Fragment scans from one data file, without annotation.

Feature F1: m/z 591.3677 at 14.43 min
{591.3680, 10000}

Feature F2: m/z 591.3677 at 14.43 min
{124.1097, 10000}; {134.0905, 1364}; {155.1137, 2065}; {158.0981, 1505}; {166.1170, 3540}; {167.1328, 1477}; {168.0827, 2089}; {172.0738, 4260}; {179.1245, 4819}; {183.0647, 1279}; {184.0739, 1102}; {186.0934, 2217}; {215.0584, 977}; {220.0671, 2050}; {223.1219, 2297}; {223.1700, 979}; {224.1236, 6138}; {229.1254, 3506}; {236.1290, 5449}; {237.1360, 1036}; {253.1692, 6050}; {279.1039, 2090}; {312.2129, 3259}; {323.2064, 909}; {340.1358, 2585}; {363.2023, 2710}; {371.1797, 1089}; {374.2119, 1201}; {379.2294, 2396}; {387.1118, 1331}; {421.2036, 1156}; {422.2006, 2239}; {444.2202, 1470}; {448.2872, 4714}; {548.9738, 1272}; {561.3377, 2292}

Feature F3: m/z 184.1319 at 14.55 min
{184.1320, 10000}

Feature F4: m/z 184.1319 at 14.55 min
{109.1022, 10000}; {114.9959, 5033}; {141.0468, 1686}; {142.0632, 5721}; {156.0794, 5201}; {167.0578, 7316}; {168.0675, 5883}; {172.8468, 1837}

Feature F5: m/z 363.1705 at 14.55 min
{363.1696, 10000}

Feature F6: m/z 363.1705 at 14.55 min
{110.0947, 424}; {122.0934, 739}; {144.0804, 630}; {167.0731, 404}; {188.0689, 679}; {196.0757, 489}; {202.0835, 500}; {221.1073, 1212}; {223.1180, 610}; {234.0948, 431}; {240.0981, 475}; {249.1041, 456}; {251.1199, 517}; {253.0947, 815}; {254.1017, 1465}; {255.1111, 3120}; {256.1056, 703}; {267.1127, 1100}; {281.1276, 4971}; {282.1356, 10000}; {283.1433, 3438}; {284.1457, 623}

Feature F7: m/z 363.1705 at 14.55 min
{112.1105, 3704}; {119.0790, 1749}; {120.0794, 3994}; {121.0905, 1942}; {122.0957, 2683}; {133.0868, 1703}; {136.1030, 2291}; {146.0619, 2318}; {146.0947, 3752}; {171.0640, 1805}; {188.0671, 2715}; {194.0547, 3115}; {197.0785, 2505}; {197.1184, 3049}; {206.0957, 1718}; {218.0896, 2932}; {220.1026, 4189}; {227.0797, 1825}; {240.0996, 2881}; {258.1215, 2189}; {264.1028, 3462}; {266.1100, 2445}; {276.1161, 2913}; {277.1304, 3589}; {278.1448, 2253}; {281.1287, 9536}; {282.1307, 3740}; {292.1334, 1691}; {303.1443, 1980}; {308.1501, 4509}; {309.1527, 2212}; {333.1494, 2228}; {334.1526, 1829}; {335.1719, 3179}; {337.1770, 2494}; {363.1689, 10000}

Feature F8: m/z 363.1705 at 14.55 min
{103.0523, 4114}; {108.0909, 2957}; {122.0936, 3152}; {124.0702, 1906}; {132.0768, 2502}; {134.0956, 2671}; {143.0714, 2583}; {144.0801, 10000}; {151.1010, 2281}; {193.0714, 3098}; {194.0898, 2078}; {205.0785, 3054}; {206.0970, 3572}; {207.0955, 4050}; {208.0954, 4043}; {211.0869, 4497}; {212.1146, 3870}; {220.0747, 2168}; {227.0818, 3921}; {231.0888, 3354}; {235.0890, 2493}; {251.1183, 3398}; {253.0997, 2815}; {253.1642, 4324}; {259.1155, 5015}; {266.1078, 3352}; {277.1343, 2085}; {279.1773, 3994}; {281.1273, 2615}; {282.1328, 4248}; {287.1164, 5957}; {306.2067, 2185}; {319.1474, 3088}; {333.1558, 2399}; {335.1453, 3625}; {337.1703, 2161}

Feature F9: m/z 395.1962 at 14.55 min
{395.1967, 10000}

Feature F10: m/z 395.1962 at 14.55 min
{110.0971, 525}; {122.0969, 684}; {144.0803, 570}; {166.0654, 529}; {168.0811, 458}; {180.0821, 647}; {188.0718, 1145}; {194.0611, 523}; {194.0941, 555}; {202.0863, 638}; {206.0967, 714}; {208.1088, 515}; {214.0870, 1799}; {220.1104, 820}; {221.1104, 492}; {223.1157, 1624}; {224.1291, 690}; {232.1094, 461}; {234.1026, 634}; {238.0878, 583}; {249.1152, 432}; {251.1183, 2603}; {252.1112, 684}; {255.1138, 10000}; {256.1158, 1107}; {262.1229, 555}; {277.1346, 706}; {281.1291, 984}; {282.1373, 865}; {283.1450, 8345}; {284.1475, 1248}; {294.1444, 552}; {305.1630, 470}; {309.1601, 1292}; {337.1793, 844}; {365.1866, 1284}

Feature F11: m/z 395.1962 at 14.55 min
{122.0961, 405}; {227.0805, 533}; {275.1162, 659}; {276.1222, 481}; {277.1329, 665}; {281.1289, 552}; {303.1474, 412}; {309.1587, 1469}; {335.1745, 1677}; {363.1690, 10000}; {364.1716, 2805}; {365.1761, 407}; {395.1957, 1323}

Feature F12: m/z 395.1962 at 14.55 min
{109.0864, 723}; {124.1106, 3860}; {125.1145, 475}; {134.0923, 692}; {146.0923, 520}; {158.0928, 500}; {188.0692, 490}; {204.0926, 514}; {229.0867, 440}; {240.0944, 456}; {249.1355, 723}; {275.1154, 684}; {276.1202, 427}; {277.1385, 629}; {281.1266, 664}; {287.1479, 487}; {304.1561, 770}; {309.1575, 1210}; {335.1738, 1816}; {363.1664, 10000}; {364.1717, 2739}; {365.1832, 443}; {380.2017, 567}; {395.1935, 1598}

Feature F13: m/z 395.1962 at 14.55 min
{109.0839, 1683}; {110.0923, 2998}; {133.0600, 1467}; {144.0797, 1083}; {158.0974, 2313}; {161.1144, 2023}; {162.0908, 1248}; {170.0574, 1738}; {170.0921, 1758}; {180.0799, 1638}; {181.0896, 2192}; {182.0928, 3799}; {192.0794, 1194}; {193.0862, 1226}; {199.1193, 1216}; {208.0751, 2219}; {214.0850, 2512}; {219.0845, 1521}; {222.1278, 1616}; {250.0999, 1090}; {264.0982, 1122}; {271.0916, 1506}; {275.1327, 1420}; {276.1247, 1593}; {281.1224, 2749}; {282.1650, 2152}; {283.1024, 2144}; {289.1243, 2072}; {293.1329, 1216}; {308.1295, 2401}; {309.1660, 1913}; {363.1680, 3376}; {364.1714, 3970}; {365.1855, 9634}; {366.1949, 1953}; {395.1918, 10000}

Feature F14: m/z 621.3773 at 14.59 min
{621.3782, 10000}

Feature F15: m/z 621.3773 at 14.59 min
{154.1048, 2649}; {179.0748, 3130}; {183.0902, 3787}; {211.1187, 10000}; {225.1411, 5713}; {226.1168, 5713}; {252.1595, 6084}; {253.1248, 3086}; {265.1049, 2800}; {266.1479, 3911}; {271.1391, 3738}; {279.1464, 3291}; {293.1958, 7646}; {311.2820, 3428}; {315.1503, 6753}; {354.1724, 3584}; {368.1714, 9976}; {368.3523, 2703}; {381.1772, 5269}; {381.4222, 3601}; {382.1968, 5596}; {389.1882, 5894}; {389.2346, 2788}; {396.2261, 4011}; {409.2203, 4343}; {413.1903, 6211}; {422.2412, 2808}; {438.2314, 6680}; {478.1940, 6431}; {480.3216, 4028}; {559.3353, 3110}; {578.3209, 2634}; {582.3592, 8271}; {589.8439, 5576}; {603.3403, 2634}; {605.3381, 2961}

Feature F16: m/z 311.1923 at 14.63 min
{307.1790, 769}; {308.1864, 1478}; {309.1871, 2549}; {311.1936, 10000}

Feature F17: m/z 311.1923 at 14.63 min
{105.0649, 4448}; {120.0760, 4380}; {126.1270, 4102}; {144.0767, 9902}; {146.0941, 5303}; {148.1071, 4468}; {158.0932, 3755}; {160.0780, 3269}; {163.0880, 3765}; {168.1002, 7437}; {172.0676, 5464}; {172.1089, 3635}; {180.0885, 4790}; {181.0809, 8701}; {185.0627, 6577}; {196.0770, 3584}; {196.1243, 7227}; {197.0975, 6226}; {200.0851, 6372}; {217.0865, 4646}; {219.1044, 5693}; {220.1062, 10000}; {221.1182, 4199}; {222.0949, 4949}; {223.0951, 6143}; {224.1449, 7554}; {232.1250, 4634}; {237.1370, 7754}; {248.0989, 4082}; {250.1340, 3879}; {251.1450, 4612}; {267.1342, 8535}; {280.1964, 7358}; {293.1584, 4438}; {295.1845, 5576}; {296.1927, 8633}

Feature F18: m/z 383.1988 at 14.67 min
{383.1976, 10000}

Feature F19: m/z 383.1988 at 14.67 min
{107.0680, 371}; {110.0942, 613}; {122.0946, 608}; {125.1107, 283}; {132.0309, 378}; {144.0776, 475}; {166.0631, 384}; {202.0880, 686}; {203.0887, 404}; {206.0911, 420}; {207.1012, 324}; {209.1095, 452}; {214.0889, 328}; {218.0874, 427}; {222.0909, 296}; {223.1147, 806}; {232.1040, 390}; {235.1248, 297}; {236.1340, 392}; {239.1631, 402}; {241.1357, 279}; {249.0932, 263}; {251.1181, 308}; {255.1087, 974}; {260.0881, 270}; {279.1436, 425}; {281.1284, 269}; {283.1397, 523}; {311.1753, 1309}; {312.1726, 275}; {323.1822, 347}; {337.1949, 271}; {339.2046, 299}; {351.1679, 546}; {352.1724, 272}; {383.1971, 10000}

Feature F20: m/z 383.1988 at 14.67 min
{106.0649, 1304}; {128.0569, 1021}; {156.0711, 1927}; {159.0964, 1316}; {170.0559, 1394}; {182.0930, 2717}; {196.0904, 4653}; {199.1325, 2947}; {205.0836, 2092}; {209.1101, 1010}; {211.7701, 2078}; {222.0546, 1854}; {234.0958, 1583}; {234.1256, 1620}; {238.1425, 2676}; {240.0199, 1078}; {255.1032, 970}; {257.1069, 1147}; {264.1206, 1416}; {268.1088, 1201}; {268.1626, 2129}; {268.8776, 1450}; {270.1366, 1562}; {275.1098, 964}; {280.1698, 6689}; {283.1441, 2048}; {284.1372, 3323}; {293.1800, 2432}; {295.1404, 1127}; {311.1979, 2754}; {323.1467, 3489}; {353.1874, 5190}; {356.1587, 1083}; {367.1639, 1713}; {371.7023, 5190}; {383.1935, 10000}

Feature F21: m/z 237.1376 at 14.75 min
{237.1372, 10000}

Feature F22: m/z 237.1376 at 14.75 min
{127.0528, 446}; {154.0618, 3167}; {168.0749, 260}; {180.0747, 2542}; {181.0790, 310}; {182.0792, 3052}; {183.0685, 259}; {194.0900, 1339}; {195.0924, 2211}; {196.1003, 1489}; {206.0822, 1935}; {207.0860, 2150}; {208.0865, 1794}; {220.1113, 758}; {221.1209, 1130}; {222.0713, 2866}; {222.1074, 826}; {237.1340, 10000}

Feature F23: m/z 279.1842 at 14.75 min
{279.1839, 10000}

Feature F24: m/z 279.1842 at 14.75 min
{115.0521, 1487}; {122.0980, 10000}; {131.0642, 2812}; {132.0795, 1162}; {134.0897, 2546}; {143.0714, 3911}; {144.0778, 4194}; {149.0182, 1492}; {166.0711, 2366}; {170.0976, 2825}; {175.0504, 1190}; {179.0651, 1225}; {182.0994, 2473}; {184.1030, 1481}; {190.1064, 1725}; {193.0829, 2046}; {196.1092, 2720}; {197.0813, 2644}; {198.0951, 1832}; {204.0824, 1064}; {206.0888, 1299}; {207.1015, 3730}; {212.1053, 2559}; {220.1012, 1285}; {221.1158, 1708}; {223.1231, 1649}; {231.0890, 1455}; {238.0816, 1931}; {243.1463, 1577}; {246.1062, 2871}; {251.1458, 2390}; {253.1628, 5718}; {260.9380, 1509}; {263.1458, 1716}; {265.1606, 3542}; {279.1863, 3174}

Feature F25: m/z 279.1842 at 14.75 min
{106.0758, 2281}; {112.9414, 2168}; {115.0517, 1846}; {121.0999, 4360}; {124.1042, 2168}; {156.0745, 4143}; {158.0947, 9277}; {160.0773, 1967}; {165.0752, 2333}; {182.0960, 2396}; {183.0887, 2343}; {186.1351, 2598}; {189.0706, 2164}; {193.0910, 2321}; {194.0867, 2764}; {205.0850, 2170}; {206.0975, 10000}; {208.1015, 3376}; {209.1116, 3916}; {212.0930, 4736}; {219.0928, 2798}; {220.0947, 2910}; {222.1290, 3809}; {223.1283, 1626}; {234.1139, 4836}; {236.1380, 4734}; {238.0860, 2642}; {248.9793, 1727}; {250.1032, 2272}; {250.1565, 6187}; {251.1500, 4436}; {254.1362, 3462}; {261.1348, 2067}; {263.0899, 2169}; {264.1326, 2164}; {267.1604, 5220}

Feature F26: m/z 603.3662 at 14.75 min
{603.3668, 10000}

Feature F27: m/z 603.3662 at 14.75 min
{110.0937, 4814}; {122.0964, 5669}; {123.1017, 4805}; {124.1100, 9736}; {130.0666, 3726}; {131.0541, 3105}; {136.0680, 6138}; {144.0779, 3889}; {146.0578, 5908}; {151.0978, 2147}; {154.1553, 3501}; {156.0789, 5762}; {158.0947, 4629}; {173.1077, 4380}; {182.1162, 2211}; {202.0844, 10000}; {216.0981, 5200}; {223.1237, 5137}; {236.1355, 5884}; {239.0936, 2986}; {246.0881, 4429}; {252.1564, 4504}; {258.1163, 5312}; {280.1337, 4556}; {282.1503, 2174}; {323.1613, 4358}; {335.2274, 2512}; {353.2065, 2988}; {460.2429, 2484}; {478.2813, 2147}; {508.2558, 2502}; {532.3042, 3545}; {545.3177, 2040}; {575.3719, 2590}; {576.3301, 2468}; {603.3599, 2549}

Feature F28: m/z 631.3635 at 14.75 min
{631.3636, 10000}

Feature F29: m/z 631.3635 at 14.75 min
{106.0619, 981}; {123.1036, 2074}; {124.1083, 2354}; {124.1350, 731}; {135.0999, 2350}; {135.1324, 595}; {136.1127, 10000}; {137.1063, 589}; {165.0808, 1862}; {196.1038, 767}; {197.1127, 1013}; {207.0997, 520}; {209.1373, 3274}; {279.1743, 1328}; {282.1187, 1389}; {296.1781, 626}; {310.1309, 1266}; {312.1786, 1410}; {338.1746, 1188}; {347.2044, 1151}; {348.6780, 1519}; {384.2502, 2328}; {410.1860, 687}; {421.2235, 995}; {434.2467, 958}; {440.2047, 1111}; {450.2108, 687}; {460.2544, 622}; {478.2475, 3352}; {479.0570, 627}; {479.2502, 1404}; {480.2565, 2339}; {480.8528, 819}; {556.3455, 606}; {581.3254, 718}; {614.3615, 1812}

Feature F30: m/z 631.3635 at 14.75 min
{107.0699, 5239}; {108.0727, 3044}; {117.0676, 3848}; {123.1092, 6250}; {124.1132, 7979}; {135.1008, 2465}; {136.1062, 10000}; {144.0776, 1914}; {185.1172, 2600}; {239.1378, 7842}; {243.0166, 3777}; {247.1134, 1758}; {249.1346, 1555}; {250.0960, 1250}; {282.1046, 3977}; {282.1897, 995}; {311.2001, 3521}; {319.1700, 1074}; {324.1557, 3538}; {331.1049, 2456}; {360.6660, 1306}; {363.2854, 1530}; {364.3417, 2245}; {378.2067, 1455}; {379.2335, 1914}; {390.1851, 2837}; {418.2066, 5591}; {430.2044, 4436}; {451.1904, 1321}; {478.2404, 1454}; {479.2264, 3301}; {480.2508, 3254}; {505.4324, 924}; {533.2131, 1536}; {585.3748, 3062}; {603.3610, 1194}

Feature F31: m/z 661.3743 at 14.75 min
{661.3743, 10000}

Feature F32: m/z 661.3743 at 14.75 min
{120.0834, 1692}; {121.0881, 2625}; {121.8464, 1840}; {130.0640, 1323}; {136.1104, 6450}; {146.0922, 3198}; {150.0891, 1256}; {154.0783, 1050}; {184.1018, 2220}; {196.1118, 2793}; {206.0946, 1660}; {225.1198, 1914}; {279.1853, 3672}; {282.2563, 1074}; {283.1216, 1180}; {303.1575, 2129}; {308.1528, 3201}; {308.1963, 1267}; {309.2000, 1034}; {337.1902, 2476}; {347.1800, 5327}; {349.1621, 1047}; {356.7954, 1820}; {365.1612, 1410}; {365.2188, 10000}; {366.2188, 2820}; {366.3446, 1549}; {378.1761, 1112}; {381.1821, 1074}; {397.1925, 1329}; {424.2445, 1858}; {452.2761, 2817}; {456.2005, 3042}; {588.2883, 1521}; {605.3051, 1750}; {661.3740, 3152}

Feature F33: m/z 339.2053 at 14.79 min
{339.2056, 10000}

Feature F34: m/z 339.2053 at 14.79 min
{105.0286, 1262}; {117.0675, 1229}; {132.0792, 1267}; {136.1063, 714}; {142.0507, 696}; {144.0807, 1779}; {145.0864, 779}; {158.0933, 704}; {160.0756, 1119}; {167.0715, 768}; {169.0917, 1328}; {170.0961, 1924}; {178.0795, 736}; {180.1069, 1196}; {185.1140, 1047}; {186.1192, 743}; {188.0887, 757}; {194.0536, 759}; {194.1103, 1383}; {199.1306, 717}; {206.0896, 773}; {207.1012, 1478}; {208.0995, 1730}; {211.0586, 1459}; {212.1011, 2041}; {220.1082, 908}; {222.1272, 1671}; {237.0893, 706}; {252.1401, 1092}; {279.1394, 1064}; {282.1459, 685}; {297.1578, 718}; {314.1326, 929}; {332.1738, 737}; {332.6756, 728}; {339.2035, 10000}

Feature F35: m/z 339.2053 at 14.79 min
{106.0710, 638}; {107.0706, 1006}; {122.0978, 624}; {129.0707, 689}; {150.0856, 450}; {158.0952, 527}; {160.0736, 427}; {169.0830, 704}; {170.0606, 437}; {180.0842, 1538}; {192.0784, 616}; {194.1026, 581}; {204.0835, 528}; {205.0837, 840}; {215.0920, 648}; {216.1093, 884}; {219.1011, 581}; {220.1150, 475}; {221.0861, 732}; {222.0758, 730}; {222.1195, 942}; {224.0954, 963}; {231.0855, 443}; {236.1422, 1064}; {240.1030, 522}; {254.1086, 515}; {263.0945, 489}; {265.1684, 570}; {266.1127, 1028}; {280.1532, 872}; {307.1808, 10000}; {308.1832, 1166}; {309.1862, 565}; {322.1411, 454}; {339.2046, 1295}

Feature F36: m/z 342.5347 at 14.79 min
{342.5347, 10000}

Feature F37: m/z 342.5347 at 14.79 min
{108.0875, 8457}; {109.0877, 9751}; {122.0613, 8267}; {123.0967, 4937}; {124.1078, 4773}; {136.0753, 6187}; {143.0676, 3262}; {145.0855, 7979}; {146.0974, 8936}; {154.0697, 7144}; {158.0968, 5757}; {160.1081, 4368}; {167.0860, 4360}; {168.0781, 2905}; {170.0914, 7446}; {172.1081, 6924}; {180.0973, 5420}; {181.0962, 2644}; {183.0528, 5156}; {196.1053, 6714}; {209.0633, 4402}; {210.0897, 3865}; {211.1225, 5044}; {228.1026, 10000}; {239.1577, 4170}; {247.0442, 4097}; {249.1508, 2803}; {261.1061, 2747}; {262.1415, 3667}; {294.1539, 4045}; {309.1635, 4810}; {311.1555, 3838}; {314.1669, 3506}; {319.1776, 6172}; {324.1578, 3276}; {330.1535, 4790}

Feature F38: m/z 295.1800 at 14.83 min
{294.1716, 58}; {295.1794, 10000}

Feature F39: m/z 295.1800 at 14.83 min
{108.0764, 886}; {109.0603, 924}; {109.1015, 1277}; {117.0616, 717}; {124.0753, 1830}; {124.1093, 2123}; {128.0546, 1478}; {136.1055, 750}; {139.0918, 884}; {143.0637, 1670}; {144.0784, 10000}; {145.0814, 911}; {148.1096, 1439}; {154.1254, 972}; {155.0670, 947}; {168.0759, 819}; {180.0768, 1171}; {181.0793, 1538}; {184.0742, 757}; {209.1118, 872}; {210.1220, 1606}; {211.0941, 767}; {217.0789, 703}; {220.0973, 999}; {222.1168, 2090}; {223.1214, 836}; {225.1354, 1450}; {226.1164, 1912}; {228.7832, 1090}; {236.1096, 1403}; {237.1377, 833}; {238.1227, 2861}; {253.1598, 1577}; {273.1782, 2015}; {279.1781, 1400}; {295.1782, 4338}

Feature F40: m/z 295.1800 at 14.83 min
{105.0699, 4458}; {117.0565, 8857}; {137.1124, 3384}; {144.0815, 7100}; {145.0884, 10000}; {154.0733, 4731}; {156.0785, 5386}; {158.0943, 9722}; {160.0664, 2272}; {166.1318, 5420}; {167.0886, 5479}; {168.0797, 4521}; {171.0909, 4531}; {172.0538, 4072}; {180.0802, 2137}; {183.0921, 2142}; {184.0678, 4360}; {199.0931, 2854}; {205.0883, 3938}; {209.1179, 6201}; {220.1147, 5117}; {223.1109, 5513}; {225.1194, 5454}; {227.1107, 3381}; {234.1201, 4893}; {234.8494, 2252}; {238.1270, 3665}; {238.1576, 2068}; {247.0867, 3589}; {251.1236, 2986}; {253.1670, 4985}; {267.1486, 3784}; {278.1511, 5488}; {279.1865, 5820}; {282.1678, 2460}; {295.1789, 8662}
